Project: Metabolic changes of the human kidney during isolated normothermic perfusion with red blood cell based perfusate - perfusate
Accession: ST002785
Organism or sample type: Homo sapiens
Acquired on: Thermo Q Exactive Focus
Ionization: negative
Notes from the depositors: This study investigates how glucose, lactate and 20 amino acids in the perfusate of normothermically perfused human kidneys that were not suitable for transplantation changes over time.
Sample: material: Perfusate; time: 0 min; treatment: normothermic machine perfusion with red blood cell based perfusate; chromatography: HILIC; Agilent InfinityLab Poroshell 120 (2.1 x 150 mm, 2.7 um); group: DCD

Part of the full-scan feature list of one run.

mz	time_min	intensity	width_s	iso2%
197.060	0.31	2.8e5	1	-
206.906	0.31	2.7e5	2	-
617.553	0.31	2.4e5	1	-
362.743	0.31	2.4e5	2	41
256.820	0.31	2.3e5	2	-
462.669	0.31	2.2e5	2	36
289.087	0.31	2.1e5	1	-
415.696	0.31	1.9e5	3	-
360.742	0.31	1.8e5	2	-
261.819	0.31	1.7e5	2	-
258.818	0.31	1.6e5	2	-
243.066	0.31	1.6e5	1	-
397.108	0.31	1.6e5	1	-
381.113	0.31	1.5e5	1	-
227.071	0.31	1.4e5	1	-
356.745	0.31	1.4e5	2	-
361.743	0.31	1.3e5	2	-
300.979	0.31	1.2e5	1	-
459.669	0.31	1.2e5	2	-
149.060	0.31	1.1e5	1	-
458.669	0.31	1.0e5	2	-
559.595	0.31	1.0e5	2	63
261.838	0.31	1.0e5	1	-
456.670	0.31	1.0e5	2	-
337.905	0.31	9.0e4	1	-
174.015	0.31	8.9e4	2	-
358.743	0.31	8.6e4	2	-
141.923	0.31	8.6e4	2	-
149.024	0.31	8.5e4	2	-
197.856	0.31	8.5e4	1	-
113.926	0.31	7.8e4	1	-
100.926	0.31	7.4e4	3	-
199.076	0.31	7.3e4	1	-
239.059	0.31	7.3e4	1	-
542.625	0.31	7.1e4	1	-
264.968	0.31	7.1e4	1	-
232.869	0.31	7.1e4	2	-
183.005	0.31	6.4e4	1	-
164.071	0.31	6.0e4	1	-
662.519	0.31	5.9e4	2	-
179.035	0.31	4.3e4	1	-
225.854	0.31	3.7e4	3	-
150.056	0.31	3.6e4	3	-
638.535	0.31	3.5e4	3	-
144.045	0.31	3.2e4	6	-
259.819	0.32	2.6e5	2	-
108.423	0.32	2.5e5	2	-
661.611	0.32	2.5e5	1	-
215.846	0.32	2.5e5	4	-
249.970	0.32	2.3e5	1	-
497.632	0.32	2.2e5	2	-
338.760	0.32	2.0e5	5	-
334.745	0.32	1.9e5	4	-
438.686	0.32	1.9e5	4	27
200.903	0.32	1.8e5	3	-
203.904	0.32	1.8e5	3	-
359.743	0.32	1.7e5	2	-
799.399	0.32	1.6e5	1	69
697.481	0.32	1.6e5	2	-
360.785	0.32	1.5e5	2	-
338.838	0.32	1.5e5	4	-
259.864	0.32	1.4e5	2	-
172.088	0.32	1.3e5	72	-
106.926	0.32	1.3e5	2	-
460.668	0.32	1.2e5	2	-
111.020	0.32	1.2e5	103	-
200.851	0.32	1.2e5	3	-
312.790	0.32	1.2e5	4	-
238.815	0.32	1.1e5	4	-
264.821	0.32	1.1e5	2	-
461.669	0.32	1.1e5	2	-
597.556	0.32	1.0e5	1	-
562.594	0.32	9.9e4	1	-
257.846	0.32	9.7e4	6	-
412.715	0.32	9.5e4	2	-
538.611	0.32	9.2e4	4	-
339.760	0.32	9.2e4	5	-
138.890	0.32	9.2e4	7	-
614.559	0.32	8.6e4	2	-
100.933	0.32	8.5e4	1	-
258.864	0.32	8.4e4	5	-
200.858	0.32	6.8e4	2	-
233.825	0.32	6.8e4	4	-
642.550	0.32	6.7e4	2	-
297.781	0.32	6.6e4	1	-
504.940	0.32	6.6e4	2	-
142.924	0.32	6.4e4	5	-
315.770	0.32	5.5e4	2	-
643.549	0.32	5.5e4	1	-
442.701	0.32	5.3e4	2	-
512.640	0.32	5.1e4	2	-
140.932	0.32	4.9e4	2	-
263.818	0.32	4.1e4	2	-
155.071	0.32	4.1e4	1	-
177.055	0.32	3.8e4	1	-
336.766	0.32	3.8e4	5	-
186.925	0.32	3.6e4	3	-
660.518	0.32	3.6e4	3	-
436.691	0.32	3.6e4	4	-
585.853	0.32	3.5e4	5	-
108.922	0.32	3.4e4	4	-
556.595	0.32	3.0e4	3	-
219.175	0.33	2.0e5	11	-
81.046	0.33	1.6e5	21	-
125.900	0.33	1.3e5	3	-
156.944	0.33	1.1e5	7	-
238.912	0.33	1.1e5	9	-
138.910	0.33	8.8e4	4	-
254.852	0.33	5.7e4	4	-
141.067	0.33	5.7e4	4	-
127.897	0.33	5.5e4	3	-
149.944	0.33	4.4e4	3	-
110.044	0.33	3.6e4	6	-
187.051	0.33	6.5e4	22	-
209.129	0.33	6.1e4	17	-
194.093	0.33	6.0e4	71	-
180.078	0.33	5.5e4	63	-
134.080	0.33	4.4e4	68	-
178.903	0.33	3.0e4	15	-
147.946	0.34	7.8e4	6	-
315.254	0.34	6.2e4	5	-
476.671	0.34	4.4e4	4	-
156.103	0.34	3.5e4	18	-
192.078	0.34	4.1e4	69	-
520.678	0.35	4.1e4	4	-
163.008	0.35	3.7e4	43	-
116.963	0.35	1.4e5	3	-
215.138	0.35	5.0e4	27	-
392.761	0.36	6.2e4	6	-
122.024	0.36	4.1e4	2	-
357.864	0.36	3.4e4	4	-
395.756	0.37	1.7e5	5	-
175.124	0.37	7.6e4	73	-
416.815	0.37	6.9e4	8	-
153.992	0.37	3.1e4	41	-
134.936	0.37	3.0e4	9	-
148.096	0.37	1.1e5	71	-
396.754	0.37	5.9e4	6	-
184.934	0.37	3.8e4	10	-
200.911	0.37	3.5e4	10	-
296.828	0.38	1.7e5	11	-
152.035	0.38	1.6e5	22	-
220.178	0.38	3.0e4	9	-
420.752	0.38	3.9e4	6	-
292.836	0.39	2.1e5	11	-
162.931	0.39	5.5e4	10	-
293.836	0.39	3.6e4	10	-
156.921	0.40	1.2e5	16	-
112.001	0.40	3.5e4	11	-
297.828	0.40	3.1e4	9	-
96.986	0.41	6.9e4	2	-
334.797	0.43	8.3e4	23	-
342.798	0.43	6.0e4	19	-
125.900	0.44	4.0e4	5	-
145.077	0.45	1.3e5	71	-
339.796	0.45	7.6e4	20	-
221.874	0.45	6.6e4	17	-
74.033	0.45	5.0e4	79	-
223.872	0.45	4.4e4	12	-
174.887	0.45	4.4e4	19	-
340.795	0.46	1.4e5	22	-
156.005	0.46	8.3e4	77	-
394.867	0.46	7.5e4	21	-
336.795	0.46	5.8e4	19	-
85.029	0.46	5.1e4	68	-
315.893	0.47	3.8e4	22	-
316.890	0.47	1.5e5	23	15
337.796	0.47	1.1e5	20	-
76.970	0.47	6.1e4	70	-
143.915	0.47	5.7e4	47	-
338.795	0.48	1.1e5	23	-
196.853	0.48	5.8e4	48	-
156.012	0.48	3.4e4	68	-
156.998	0.49	1.3e5	71	-
264.944	0.49	3.8e4	22	-
194.856	0.49	5.8e4	49	-
151.043	0.50	4.2e4	54	-
101.061	0.51	2.4e5	67	-
239.871	0.55	6.1e4	37	-
125.900	0.56	3.8e4	11	-
240.871	0.57	1.7e5	43	-
242.873	0.58	5.8e4	38	-
238.870	0.59	1.1e5	47	-
234.872	0.59	9.5e4	43	-
96.986	0.61	8.1e4	26	-
95.980	0.62	8.7e4	70	-
100.985	0.64	4.8e4	62	-
237.871	0.64	1.0e5	38	-
196.903	0.66	1.1e5	63	-
125.900	0.68	3.3e4	6	-
272.883	0.70	4.7e4	40	-
287.081	0.71	6.8e4	56	-
236.870	0.71	6.4e4	38	-
178.963	0.75	3.2e4	55	-
83.033	0.80	9.6e4	70	-
157.006	0.81	4.9e4	70	-
125.900	0.82	3.2e4	3	-
125.900	0.87	2.9e4	12	-
235.953	0.88	3.0e4	51	-
276.931	0.90	4.8e4	58	-
